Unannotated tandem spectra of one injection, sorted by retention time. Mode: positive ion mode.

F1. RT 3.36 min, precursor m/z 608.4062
(87.0477,0.062) (89.0636,0.530) (131.0760,0.053) (133.0916,1.000) (134.0951,0.072) (175.1040,0.047) (177.1199,0.416) (178.1230,0.046) (221.1478,0.096) (267.1678,0.060) (347.1712,0.072) (591.3801,0.208) (592.3823,0.069) (608.4077,0.078)

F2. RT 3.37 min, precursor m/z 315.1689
(145.0236,0.151) (149.0660,0.427) (161.0720,0.314) (163.0352,0.301) (164.0771,0.157) (174.0804,0.201) (181.0476,0.269) (183.0855,0.165) (189.0510,0.287) (196.0934,0.171) (207.0625,0.614) (233.0784,0.445) (245.0786,0.184) (251.0896,0.685) (271.1410,0.183) (277.1071,0.470) (293.1545,0.313) (315.1696,1.000)

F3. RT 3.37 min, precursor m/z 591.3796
(87.0475,0.070) (89.0635,0.712) (133.0918,1.000) (134.0945,0.063) (164.0782,0.266) (165.0793,0.067) (177.1198,0.269) (182.0891,0.409) (183.0926,0.182) (267.1669,0.445) (285.1418,0.129) (315.1702,0.067) (319.1187,0.156) (325.2111,0.071) (329.1598,0.160) (331.1754,0.093) (347.1706,0.203) (351.1923,0.103)

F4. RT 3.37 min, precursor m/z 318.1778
(124.0811,0.223) (150.0975,0.756) (180.1099,0.263) (181.0567,0.419) (195.0974,0.321) (196.1048,0.971) (207.0633,0.207) (231.1239,0.314) (245.0783,0.214) (246.1470,1.000) (247.1527,0.420) (251.0917,0.199) (252.2062,0.350) (257.1761,0.675) (270.2153,0.300) (301.1676,0.552) (315.6693,0.220) (316.2994,0.375)

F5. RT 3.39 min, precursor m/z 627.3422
(182.0902,0.017) (238.0491,0.018) (256.0610,0.034) (285.1418,0.047) (319.1184,0.025) (337.1852,0.018) (363.1396,0.043) (365.1557,0.031) (367.1914,0.023) (367.2204,0.020) (381.1488,0.239) (382.1507,0.056) (399.1577,0.020) (569.3360,0.051) (624.0566,0.053) (625.2889,0.041) (625.3628,0.023) (627.3428,1.000)

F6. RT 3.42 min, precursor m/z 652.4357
(87.0483,0.051) (89.0639,0.477) (131.0764,0.058) (133.0920,1.000) (134.0955,0.080) (175.1042,0.059) (177.1202,0.473) (178.1236,0.045) (221.1484,0.105) (265.1755,0.050) (635.4087,0.265) (636.4120,0.092) (652.4356,0.150)

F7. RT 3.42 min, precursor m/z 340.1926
(89.0640,0.129) (145.0239,0.119) (161.0727,0.174) (163.0354,0.239) (181.0464,0.147) (189.0524,0.172) (207.0630,0.433) (233.0798,0.321) (251.0911,0.452) (252.0942,0.135) (277.1066,0.323) (278.1115,0.122) (315.6725,0.279) (321.1351,0.119) (337.1838,0.194) (337.6854,1.000) (338.1866,0.321) (340.1930,0.333)

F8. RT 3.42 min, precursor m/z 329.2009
(89.0640,1.000) (123.0288,0.182) (131.0693,0.249) (133.0919,0.768) (137.0447,0.100) (144.0784,0.285) (147.0556,0.107) (149.0456,0.233) (166.0916,0.186) (177.1201,0.348) (188.1056,0.099) (191.0857,0.183) (193.0735,0.439) (217.1010,0.194) (219.0901,0.120) (247.0984,0.181) (261.1318,0.132) (305.1588,0.124)

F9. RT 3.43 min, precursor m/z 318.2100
(58.0439,0.092) (73.0318,0.345) (80.0586,0.130) (87.0481,0.104) (89.0637,1.000) (102.0735,0.139) (124.0865,0.099) (126.0971,0.079) (133.0918,0.438) (149.0663,0.073) (150.0684,0.084) (167.0784,0.116) (177.1216,0.124) (178.0958,0.063) (196.1057,0.459) (229.0830,0.107) (240.0960,0.094) (247.0960,0.130)

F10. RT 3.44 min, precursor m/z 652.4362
(87.0478,0.064) (89.0638,0.545) (131.0762,0.065) (133.0921,1.000) (134.0953,0.068) (175.1046,0.048) (177.1205,0.419) (178.1241,0.044) (221.1483,0.093) (265.1755,0.041) (635.4099,0.206) (636.4127,0.069) (652.4371,0.110)

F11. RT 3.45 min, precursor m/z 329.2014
(89.0645,0.199) (107.0900,0.106) (125.0642,0.126) (133.0924,0.136) (140.0752,0.105) (149.0679,0.336) (177.1205,0.129) (209.1229,0.114) (227.0694,0.414) (245.0811,1.000) (247.0950,0.099) (253.0471,0.147) (263.0920,0.743) (291.0608,0.404) (309.0704,0.808) (327.1930,0.157) (327.2307,0.279) (329.2025,0.109)

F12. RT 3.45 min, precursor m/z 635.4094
(89.0638,0.497) (133.0925,1.000) (177.1204,0.291) (181.0575,0.129) (245.0798,0.124) (263.0931,0.233) (275.1260,0.179) (307.1660,0.124) (344.1723,0.115) (415.1779,0.157) (444.1769,0.126) (444.2150,0.110) (445.1637,0.169) (445.2285,0.505) (446.2323,0.129) (451.1726,0.126) (475.2414,0.094) (633.2742,0.551)

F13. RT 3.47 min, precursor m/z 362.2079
(89.0640,0.279) (133.0924,0.198) (163.0365,0.098) (177.1203,0.103) (181.0471,0.092) (189.0523,0.079) (196.0963,0.075) (207.0639,0.196) (233.0806,0.155) (251.0921,0.283) (277.1093,0.192) (321.1371,0.082) (337.1837,0.081) (337.6871,0.147) (359.1996,0.229) (359.7010,0.691) (360.2006,0.206) (362.2076,1.000)

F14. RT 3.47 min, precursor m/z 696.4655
(87.0485,0.055) (89.0642,0.436) (131.0769,0.061) (133.0925,1.000) (134.0959,0.076) (175.1051,0.070) (177.1208,0.503) (178.1241,0.048) (221.1490,0.118) (265.1768,0.056) (309.2047,0.044) (507.1786,0.093) (509.1921,0.094) (549.1810,0.046) (679.4382,0.308) (680.4418,0.109) (696.4661,0.229)

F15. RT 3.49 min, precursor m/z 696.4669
(87.0487,0.070) (89.0643,0.481) (131.0768,0.064) (133.0927,1.000) (134.0963,0.079) (175.1057,0.073) (177.1211,0.458) (178.1246,0.045) (221.1492,0.112) (265.1775,0.051) (309.2050,0.041) (507.1795,0.083) (509.1930,0.098) (679.4403,0.254) (680.4432,0.103) (696.4672,0.196)

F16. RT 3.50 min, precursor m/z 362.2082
(89.0643,0.305) (133.0927,0.250) (161.0735,0.117) (163.0363,0.145) (177.1205,0.119) (181.0476,0.115) (189.0534,0.116) (207.0647,0.332) (233.0813,0.238) (251.0921,0.368) (277.1093,0.302) (321.1373,0.120) (337.1848,0.104) (337.6879,0.198) (359.1996,0.234) (359.7010,0.767) (360.2022,0.233) (362.2086,1.000)

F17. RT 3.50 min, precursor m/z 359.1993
(89.0639,0.152) (133.0926,0.121) (161.0732,0.112) (163.0357,0.110) (174.0815,0.100) (181.0471,0.077) (189.0529,0.092) (196.0952,0.127) (207.0640,0.266) (218.1100,0.120) (233.0807,0.227) (240.1239,0.109) (251.0921,0.352) (277.1092,0.277) (315.1713,0.078) (321.1365,0.116) (337.1858,0.249) (359.1998,1.000)

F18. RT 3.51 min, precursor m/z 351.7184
(87.0483,0.087) (89.0644,1.000) (107.0544,0.109) (131.0703,0.107) (133.0717,0.146) (133.0926,0.663) (134.0975,0.099) (144.0816,0.153) (149.0474,0.083) (151.0462,0.094) (177.1205,0.338) (191.0848,0.107) (193.0731,0.217) (214.0943,0.110) (217.1052,0.111) (263.1152,0.099) (334.1610,0.139) (349.1805,0.179)

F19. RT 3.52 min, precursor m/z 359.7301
(89.0643,0.817) (133.0933,0.618) (161.0729,0.421) (163.0367,0.332) (177.1218,0.299) (181.0497,0.199) (183.0867,0.215) (189.0531,0.328) (196.0965,0.369) (207.0652,0.692) (218.1098,0.370) (233.0803,0.596) (251.0923,1.000) (277.1096,0.817) (321.1373,0.262) (337.1858,0.612) (337.6891,0.235) (342.1860,0.217)

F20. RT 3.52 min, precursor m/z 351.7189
(89.0637,0.945) (107.0545,0.813) (133.0721,1.000) (133.0927,0.607) (134.1018,0.586) (150.1366,0.371) (151.0464,0.370) (159.0047,0.405) (165.0636,0.337) (167.0802,0.412) (175.1309,0.583) (177.1223,0.340) (180.1118,0.470) (193.0594,0.520) (291.1047,0.467) (334.2255,0.433) (349.1773,0.837) (349.2175,0.404)

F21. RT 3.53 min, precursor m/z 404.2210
(89.0647,0.286) (133.0930,0.308) (144.0855,0.112) (177.1210,0.186) (207.0655,0.093) (251.0924,0.093) (277.1087,0.088) (303.1585,0.088) (305.1700,0.095) (331.1888,0.095) (347.1843,0.112) (349.2007,0.117) (375.2179,0.091) (391.2094,0.150) (401.2136,0.312) (401.7154,0.337) (402.2151,0.144) (404.2219,1.000)

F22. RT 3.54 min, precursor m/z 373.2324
(73.0331,0.108) (87.0491,0.071) (89.0647,1.000) (90.0682,0.062) (102.0737,0.077) (109.1073,0.081) (124.0875,0.051) (131.0746,0.061) (133.0932,0.806) (134.0970,0.062) (135.1238,0.077) (144.0832,0.127) (166.0966,0.053) (177.1220,0.373) (193.0752,0.085) (193.1701,0.065) (211.1804,0.064) (221.1492,0.103)

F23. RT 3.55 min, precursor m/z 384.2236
(89.0645,0.176) (133.0932,0.154) (163.0366,0.044) (177.1221,0.097) (189.0531,0.041) (196.0965,0.043) (207.0650,0.100) (218.1105,0.044) (233.0819,0.095) (251.0931,0.139) (277.1100,0.112) (321.1374,0.047) (359.2006,0.041) (359.7032,0.089) (381.2152,0.148) (381.7170,0.412) (382.2179,0.138) (384.2239,1.000)

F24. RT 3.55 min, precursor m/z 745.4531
(133.0933,0.009) (745.4536,1.000)

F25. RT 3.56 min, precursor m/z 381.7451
(89.0646,1.000) (133.0930,0.866) (161.0744,0.295) (163.0366,0.322) (174.0821,0.259) (177.1216,0.503) (189.0540,0.274) (196.0965,0.399) (207.0651,0.706) (218.1109,0.476) (233.0820,0.646) (240.1245,0.379) (251.0930,0.998) (262.1385,0.271) (277.1100,0.853) (321.1376,0.383) (359.2010,0.837) (359.7033,0.333)

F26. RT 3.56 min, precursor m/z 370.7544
(73.0331,0.133) (80.0583,0.067) (87.0489,0.087) (89.0646,1.000) (102.0734,0.091) (124.0882,0.085) (131.0739,0.056) (133.0932,0.888) (144.0834,0.097) (166.0953,0.040) (177.1216,0.328) (217.1105,0.042) (221.1497,0.049)

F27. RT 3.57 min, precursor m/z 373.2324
(73.0321,0.123) (80.0594,0.064) (87.0488,0.086) (89.0648,1.000) (90.0687,0.044) (102.0737,0.063) (107.0548,0.041) (131.0753,0.059) (133.0932,0.758) (144.0835,0.099) (149.0485,0.046) (149.0674,0.051) (177.1218,0.316) (193.0756,0.077) (221.1514,0.052) (373.2325,0.054)

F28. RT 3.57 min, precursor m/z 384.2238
(89.0647,0.191) (133.0933,0.162) (177.1220,0.099) (189.0545,0.037) (207.0650,0.085) (218.1106,0.035) (221.1514,0.036) (231.1025,0.069) (233.0823,0.072) (249.1152,0.087) (251.0923,0.111) (277.1098,0.087) (321.1382,0.036) (359.7043,0.062) (381.2148,0.111) (381.7168,0.295) (382.2174,0.092) (384.2241,1.000)

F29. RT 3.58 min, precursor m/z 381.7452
(89.0648,0.918) (133.0934,1.000) (161.0740,0.222) (163.0376,0.216) (174.0828,0.252) (177.1219,0.406) (183.0884,0.165) (196.0964,0.270) (207.0657,0.534) (218.1121,0.340) (233.0823,0.513) (240.1255,0.279) (251.0934,0.843) (262.1396,0.233) (277.1099,0.642) (321.1383,0.309) (359.2024,0.478) (359.7027,0.232)

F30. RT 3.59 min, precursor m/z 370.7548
(73.0320,0.114) (87.0496,0.225) (89.0649,1.000) (102.0730,0.115) (103.0445,0.160) (124.0857,0.089) (133.0930,0.743) (137.0704,0.091) (144.0861,0.096) (177.1217,0.247) (239.1054,0.110) (257.1204,0.227) (283.1020,0.089) (301.1113,0.108) (319.1212,0.116) (368.2314,0.249) (369.2131,0.164) (369.2457,0.208)

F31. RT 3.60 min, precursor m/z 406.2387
(89.0649,0.140) (133.0936,0.145) (144.0856,0.044) (177.1223,0.091) (196.0964,0.032) (207.0655,0.060) (218.1113,0.037) (233.0829,0.064) (240.1258,0.029) (251.0944,0.082) (277.1106,0.076) (321.1396,0.032) (381.2164,0.050) (381.7180,0.049) (403.2302,0.240) (403.7318,0.335) (404.2331,0.091) (406.2390,1.000)

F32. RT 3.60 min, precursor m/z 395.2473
(73.0328,0.106) (80.0592,0.069) (87.0492,0.082) (89.0648,1.000) (90.0684,0.044) (102.0736,0.098) (124.0882,0.090) (131.0757,0.062) (133.0936,0.989) (134.0967,0.063) (144.0840,0.147) (166.0966,0.056) (177.1220,0.473) (178.1252,0.057) (180.1125,0.058) (193.0758,0.071) (221.1512,0.087) (391.2148,0.048)

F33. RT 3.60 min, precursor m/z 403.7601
(89.0648,0.881) (133.0935,1.000) (144.0853,0.203) (161.0744,0.197) (174.0826,0.218) (177.1221,0.549) (189.0540,0.188) (196.0969,0.336) (207.0654,0.440) (218.1111,0.346) (233.0828,0.515) (240.1257,0.341) (251.0940,0.681) (262.1393,0.261) (277.1106,0.672) (321.1389,0.288) (381.2162,0.660) (381.7182,0.280)

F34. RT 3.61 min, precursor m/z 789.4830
(89.0648,0.006) (133.0935,0.012) (789.4835,1.000)

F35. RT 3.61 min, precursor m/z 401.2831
(89.0649,0.958) (133.0936,1.000) (161.0743,0.225) (174.0823,0.240) (177.1223,0.512) (189.0538,0.227) (196.0975,0.376) (207.0658,0.522) (218.1116,0.453) (233.0825,0.562) (240.1249,0.459) (251.0938,0.848) (262.1400,0.358) (277.1107,0.806) (321.1392,0.347) (365.1671,0.214) (381.2166,0.869) (381.7177,0.338)

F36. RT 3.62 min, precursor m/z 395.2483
(73.0334,0.124) (80.0598,0.060) (87.0494,0.104) (89.0651,1.000) (90.0691,0.044) (102.0741,0.103) (124.0889,0.083) (131.0750,0.073) (133.0938,0.847) (134.0976,0.066) (144.0844,0.120) (166.0975,0.043) (177.1225,0.405) (193.0764,0.070) (221.1516,0.096)

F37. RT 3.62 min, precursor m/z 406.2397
(89.0652,0.177) (133.0938,0.174) (144.0857,0.049) (177.1230,0.102) (196.0979,0.050) (207.0659,0.096) (218.1116,0.049) (233.0829,0.085) (240.1257,0.043) (251.0943,0.132) (277.1113,0.106) (321.1393,0.043) (381.2169,0.065) (381.7195,0.061) (403.2310,0.279) (403.7328,0.397) (404.2338,0.112) (406.2399,1.000)

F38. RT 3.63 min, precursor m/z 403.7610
(89.0651,1.000) (133.0939,0.983) (144.0862,0.178) (163.0380,0.172) (174.0829,0.178) (177.1227,0.471) (189.0546,0.159) (196.0975,0.282) (207.0658,0.385) (218.1125,0.262) (233.0827,0.398) (240.1268,0.273) (251.0942,0.640) (262.1409,0.171) (277.1112,0.581) (321.1397,0.248) (381.2182,0.524) (381.7202,0.183)

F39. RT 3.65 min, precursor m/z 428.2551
(89.0653,0.118) (133.0943,0.138) (144.0861,0.050) (177.1232,0.082) (196.0973,0.032) (207.0667,0.041) (218.1123,0.034) (233.0836,0.047) (240.1267,0.040) (251.0952,0.070) (277.1119,0.063) (321.1409,0.031) (403.2321,0.054) (403.7345,0.033) (425.2464,0.389) (425.7484,0.310) (426.2497,0.093) (428.2555,1.000)

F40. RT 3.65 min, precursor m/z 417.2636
(73.0336,0.080) (80.0596,0.070) (87.0497,0.095) (89.0653,0.901) (102.0737,0.108) (105.0399,0.355) (124.0886,0.097) (133.0943,1.000) (144.0854,0.142) (149.0691,0.605) (177.1232,0.452) (197.0245,0.075) (211.1096,0.102) (215.0356,0.108) (221.1517,0.083) (230.0842,0.211) (267.0702,0.113) (285.0809,0.135)

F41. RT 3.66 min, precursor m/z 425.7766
(89.0653,0.794) (133.0942,1.000) (144.0861,0.246) (174.0837,0.150) (177.1233,0.558) (196.0981,0.225) (207.0663,0.267) (218.1119,0.251) (221.1516,0.127) (233.0835,0.294) (240.1269,0.247) (251.0953,0.461) (262.1407,0.198) (277.1122,0.404) (321.1405,0.222) (365.1688,0.127) (403.2321,0.467) (403.7346,0.228)

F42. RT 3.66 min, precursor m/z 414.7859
(73.0333,0.098) (80.0597,0.078) (87.0497,0.087) (89.0653,1.000) (102.0740,0.128) (105.0395,0.143) (124.0882,0.117) (131.0772,0.061) (133.0942,0.999) (134.0979,0.059) (144.0855,0.141) (166.0975,0.056) (177.1231,0.469) (215.0353,0.062) (221.1509,0.081) (230.0843,0.188) (267.0695,0.074) (285.0811,0.081)

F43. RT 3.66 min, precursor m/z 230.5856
(77.0436,0.079) (95.0551,0.097) (105.0405,0.847) (106.0436,0.085) (149.0692,0.369) (150.0726,0.047) (161.0010,0.227) (163.0376,0.064) (179.0128,0.470) (180.0170,0.043) (197.0242,0.717) (198.0269,0.070) (215.0356,1.000) (216.0392,0.079)

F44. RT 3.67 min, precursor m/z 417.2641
(73.0333,0.117) (80.0599,0.069) (87.0496,0.094) (89.0655,1.000) (90.0691,0.051) (102.0743,0.135) (105.0402,0.073) (124.0882,0.084) (131.0777,0.058) (133.0943,0.966) (134.0981,0.068) (144.0856,0.157) (149.0691,0.225) (166.0981,0.052) (177.1233,0.455) (193.0777,0.047) (221.1521,0.092) (331.1924,0.042)

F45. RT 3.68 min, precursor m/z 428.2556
(89.0653,0.129) (133.0943,0.148) (144.0862,0.046) (177.1233,0.089) (196.0983,0.042) (207.0666,0.058) (218.1125,0.046) (233.0841,0.064) (240.1264,0.042) (251.0954,0.089) (277.1126,0.079) (321.1408,0.036) (403.2326,0.070) (403.7342,0.039) (425.2469,0.421) (425.7486,0.329) (426.2490,0.100) (428.2557,1.000)

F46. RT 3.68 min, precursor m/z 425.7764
(89.0654,0.862) (133.0944,1.000) (144.0861,0.206) (174.0839,0.116) (177.1234,0.512) (196.0977,0.190) (207.0665,0.253) (218.1118,0.202) (221.1515,0.120) (233.0843,0.274) (240.1265,0.232) (251.0957,0.403) (262.1414,0.175) (277.1127,0.374) (284.1559,0.103) (321.1406,0.175) (403.2321,0.397) (403.7347,0.187)

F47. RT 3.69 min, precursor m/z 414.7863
(73.0335,0.098) (80.0600,0.091) (87.0499,0.100) (89.0655,1.000) (102.0741,0.122) (124.0890,0.086) (131.0783,0.046) (133.0943,0.956) (134.0979,0.060) (144.0854,0.095) (155.1094,0.040) (177.1232,0.388) (181.0595,0.058) (221.1511,0.060)

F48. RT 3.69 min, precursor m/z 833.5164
(89.0656,0.010) (133.0943,0.016) (177.1233,0.007) (833.5170,1.000)

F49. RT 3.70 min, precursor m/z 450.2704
(89.0655,0.095) (133.0945,0.117) (144.0867,0.047) (166.1009,0.021) (177.1236,0.071) (207.0665,0.020) (218.1124,0.020) (221.1518,0.024) (233.0843,0.026) (240.1270,0.022) (251.0954,0.033) (277.1128,0.037) (425.2473,0.039) (425.7494,0.022) (447.2620,0.351) (447.7639,0.224) (448.2648,0.072) (450.2707,1.000)

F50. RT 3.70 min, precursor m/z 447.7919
(89.0656,0.746) (124.0887,0.084) (133.0946,1.000) (144.0863,0.290) (166.1008,0.115) (177.1235,0.577) (196.0979,0.130) (207.0673,0.143) (218.1131,0.140) (221.1520,0.146) (233.0844,0.172) (240.1272,0.169) (251.0956,0.240) (262.1418,0.133) (277.1128,0.260) (321.1418,0.106) (425.2468,0.309) (425.7500,0.137)

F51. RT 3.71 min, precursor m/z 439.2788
(73.0337,0.080) (80.0599,0.084) (87.0499,0.078) (89.0656,0.853) (90.0689,0.045) (102.0744,0.149) (124.0887,0.124) (131.0784,0.053) (133.0945,1.000) (134.0977,0.076) (144.0860,0.200) (155.1099,0.055) (166.1000,0.070) (177.1236,0.503) (178.1269,0.045) (193.0774,0.044) (221.1527,0.097)

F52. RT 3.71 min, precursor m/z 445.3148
(89.0655,0.713) (133.0947,1.000) (144.0867,0.250) (166.1010,0.110) (177.1235,0.567) (196.0984,0.152) (207.0673,0.144) (218.1128,0.183) (221.1525,0.138) (233.0848,0.185) (240.1270,0.197) (251.0960,0.281) (262.1417,0.161) (277.1129,0.286) (284.1557,0.096) (321.1415,0.128) (425.2475,0.347) (425.7493,0.164)

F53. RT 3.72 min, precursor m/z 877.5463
(89.0656,0.010) (133.0945,0.020) (177.1232,0.009) (873.5941,0.006) (874.5956,0.008) (877.5469,1.000)

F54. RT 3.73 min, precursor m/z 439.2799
(73.0339,0.102) (80.0605,0.073) (87.0499,0.097) (89.0658,0.985) (90.0694,0.053) (102.0745,0.141) (124.0894,0.093) (131.0774,0.058) (133.0949,1.000) (134.0984,0.074) (144.0863,0.154) (166.0995,0.051) (177.1239,0.450) (193.0782,0.046) (221.1532,0.091) (435.2456,0.045)

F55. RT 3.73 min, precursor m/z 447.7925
(89.0656,0.743) (102.0745,0.096) (133.0948,1.000) (144.0869,0.256) (166.1012,0.113) (177.1240,0.555) (196.0987,0.141) (207.0675,0.147) (218.1136,0.158) (221.1527,0.147) (233.0845,0.180) (240.1274,0.160) (251.0962,0.259) (262.1427,0.147) (277.1131,0.280) (321.1429,0.120) (425.2484,0.301) (425.7502,0.125)

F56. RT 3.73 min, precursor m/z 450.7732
(89.0657,0.193) (133.0947,0.226) (144.0864,0.081) (166.1021,0.027) (177.1240,0.135) (207.0675,0.021) (221.1526,0.038) (233.0851,0.026) (251.0965,0.039) (277.1131,0.037) (425.7501,0.041) (426.2518,0.019) (447.2620,0.031) (447.7643,0.362) (448.2658,0.186) (448.7668,0.047) (449.2619,0.041) (450.7733,1.000)

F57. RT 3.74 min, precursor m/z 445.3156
(89.0658,0.833) (102.0744,0.093) (133.0949,1.000) (144.0869,0.241) (166.1013,0.116) (177.1237,0.556) (196.0988,0.139) (207.0671,0.158) (218.1134,0.143) (221.1529,0.135) (233.0861,0.193) (240.1280,0.187) (251.0954,0.271) (262.1418,0.148) (277.1126,0.246) (321.1430,0.117) (425.2485,0.262) (425.7493,0.130)

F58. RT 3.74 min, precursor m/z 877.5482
(89.0656,0.011) (133.0949,0.021) (177.1241,0.009) (509.2032,0.005) (874.5991,0.005) (877.5485,1.000)

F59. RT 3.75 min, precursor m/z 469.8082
(89.0660,0.767) (102.0747,0.083) (124.0892,0.082) (133.0952,1.000) (144.0870,0.285) (166.1019,0.136) (177.1243,0.558) (196.0994,0.087) (207.0683,0.084) (218.1143,0.107) (221.1534,0.153) (233.0853,0.115) (240.1284,0.111) (251.0970,0.149) (262.1425,0.093) (277.1140,0.165) (447.2641,0.226) (447.7663,0.099)

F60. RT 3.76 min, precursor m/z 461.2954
(73.0340,0.074) (80.0604,0.073) (87.0505,0.073) (89.0659,0.819) (90.0694,0.049) (102.0749,0.127) (124.0892,0.114) (131.0783,0.051) (133.0951,1.000) (134.0985,0.072) (144.0869,0.196) (146.1041,0.041) (155.1106,0.053) (166.1006,0.072) (177.1243,0.485) (178.1279,0.042) (193.0779,0.054) (221.1529,0.108)

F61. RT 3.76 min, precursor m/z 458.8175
(73.0341,0.074) (80.0603,0.061) (87.0503,0.084) (89.0659,0.806) (102.0747,0.135) (124.0895,0.118) (131.0788,0.057) (133.0952,1.000) (134.0986,0.068) (144.0866,0.170) (146.1045,0.047) (155.1103,0.069) (166.1004,0.059) (177.1244,0.489) (221.1530,0.101) (457.2623,0.074)

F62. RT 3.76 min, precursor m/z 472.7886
(89.0659,0.124) (133.0949,0.160) (134.0986,0.015) (144.0868,0.072) (166.1015,0.032) (177.1240,0.105) (207.0680,0.016) (221.1530,0.032) (233.0852,0.017) (251.0970,0.024) (277.1139,0.026) (447.7649,0.032) (469.2784,0.042) (469.7795,0.357) (470.2809,0.172) (470.7817,0.047) (471.2764,0.031) (472.7888,1.000)

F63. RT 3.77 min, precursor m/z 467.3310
(89.0659,0.733) (124.0893,0.085) (133.0951,1.000) (144.0872,0.279) (166.1020,0.138) (177.1242,0.571) (196.0993,0.115) (207.0680,0.109) (218.1138,0.146) (221.1531,0.163) (233.0847,0.147) (240.1277,0.152) (251.0969,0.199) (262.1427,0.134) (277.1136,0.236) (321.1430,0.099) (447.2640,0.291) (447.7650,0.139)

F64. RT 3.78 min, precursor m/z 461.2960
(73.0338,0.077) (80.0606,0.080) (87.0505,0.097) (89.0660,0.926) (90.0699,0.053) (102.0750,0.117) (124.0900,0.106) (131.0785,0.053) (133.0953,1.000) (134.0995,0.069) (144.0867,0.162) (146.1046,0.041) (155.1103,0.052) (166.1005,0.065) (177.1244,0.458) (178.1280,0.049) (193.0783,0.056) (221.1538,0.096)

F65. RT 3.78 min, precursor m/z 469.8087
(89.0661,0.811) (102.0746,0.088) (133.0953,1.000) (144.0871,0.278) (166.1021,0.140) (177.1244,0.539) (196.1000,0.103) (207.0676,0.091) (218.1143,0.124) (221.1535,0.145) (233.0859,0.121) (240.1288,0.112) (251.0969,0.171) (262.1435,0.093) (277.1148,0.172) (321.1443,0.088) (447.2641,0.222) (447.7659,0.102)

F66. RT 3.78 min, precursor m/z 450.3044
(73.0340,0.254) (80.0603,0.157) (87.0501,0.135) (89.0659,1.000) (90.0695,0.061) (102.0751,0.260) (111.0810,0.052) (124.0903,0.178) (133.0951,0.846) (134.0988,0.061) (146.1046,0.062) (155.1109,0.066) (177.1253,0.242) (313.1270,0.064) (355.1425,0.072)

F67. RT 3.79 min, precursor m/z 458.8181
(73.0338,0.083) (80.0607,0.085) (87.0501,0.097) (89.0660,0.921) (90.0693,0.046) (102.0752,0.166) (124.0894,0.108) (131.0792,0.052) (133.0954,1.000) (134.0993,0.064) (144.0861,0.131) (146.1053,0.054) (155.1110,0.048) (166.1001,0.058) (177.1244,0.430) (178.1281,0.040) (221.1533,0.089)

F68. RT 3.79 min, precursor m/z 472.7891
(73.0336,0.056) (80.0604,0.047) (87.0503,0.039) (89.0660,0.349) (102.0751,0.078) (124.0895,0.067) (133.0954,0.440) (134.0992,0.036) (144.0869,0.083) (166.1028,0.034) (177.1247,0.189) (221.1533,0.047) (447.7658,0.034) (469.2803,0.037) (469.7809,0.323) (470.2814,0.174) (470.7827,0.042) (472.7898,1.000)

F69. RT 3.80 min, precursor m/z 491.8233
(89.0661,0.738) (102.0751,0.097) (124.0895,0.078) (133.0954,1.000) (134.0990,0.071) (144.0873,0.300) (166.1019,0.161) (177.1246,0.542) (196.0992,0.079) (218.1143,0.083) (221.1536,0.154) (233.0855,0.096) (240.1281,0.088) (251.0974,0.113) (262.1434,0.079) (277.1143,0.131) (469.2794,0.178) (469.7805,0.090)

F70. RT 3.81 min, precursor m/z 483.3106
(73.0338,0.054) (80.0606,0.067) (87.0504,0.079) (89.0660,0.763) (102.0750,0.125) (124.0899,0.121) (131.0790,0.053) (133.0954,1.000) (134.0989,0.071) (144.0872,0.198) (146.1044,0.048) (155.1106,0.062) (166.1010,0.085) (177.1247,0.489) (178.1282,0.047) (193.0791,0.053) (221.1539,0.120)

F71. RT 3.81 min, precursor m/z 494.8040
(89.0662,0.126) (133.0954,0.156) (134.0986,0.014) (144.0873,0.069) (166.1019,0.033) (177.1244,0.094) (178.1282,0.012) (221.1533,0.029) (233.0855,0.013) (251.0974,0.018) (277.1146,0.019) (469.7806,0.024) (491.2931,0.058) (491.7948,0.291) (492.2963,0.143) (492.7968,0.043) (493.2912,0.031) (494.8041,1.000)

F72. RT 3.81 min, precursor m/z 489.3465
(89.0662,0.668) (102.0750,0.081) (124.0897,0.082) (133.0954,1.000) (144.0873,0.304) (166.1022,0.164) (177.1246,0.581) (196.0995,0.080) (218.1144,0.105) (221.1538,0.158) (233.0859,0.094) (240.1289,0.127) (251.0974,0.136) (262.1437,0.087) (277.1147,0.159) (321.1432,0.072) (469.2794,0.206) (469.7812,0.105)

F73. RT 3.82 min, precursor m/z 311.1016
(92.0561,0.216) (108.0521,0.394) (127.0595,0.043) (154.0723,0.115) (155.0799,0.085) (156.0226,0.432) (156.0880,1.000) (157.0906,0.057) (173.0704,0.080) (218.0385,0.078) (230.0954,0.050) (245.1201,0.137) (311.1019,0.194)

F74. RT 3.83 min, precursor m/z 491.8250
(87.0505,0.077) (89.0664,0.801) (102.0752,0.114) (124.0900,0.093) (133.0958,1.000) (134.0992,0.074) (144.0879,0.261) (166.1025,0.127) (177.1252,0.487) (218.1142,0.072) (221.1544,0.132) (233.0869,0.077) (240.1289,0.086) (251.0977,0.106) (262.1444,0.072) (277.1154,0.115) (469.2806,0.147) (469.7820,0.074)

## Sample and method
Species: Homo sapiens
MS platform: impact
Sample: method: C18 reverse phase, positive ESI, Bruker Maxis Impact; extract: methanol-water (1:1); material: feces; clinical group: type 1 diabetes
Data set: SEED Grants - - Fecal
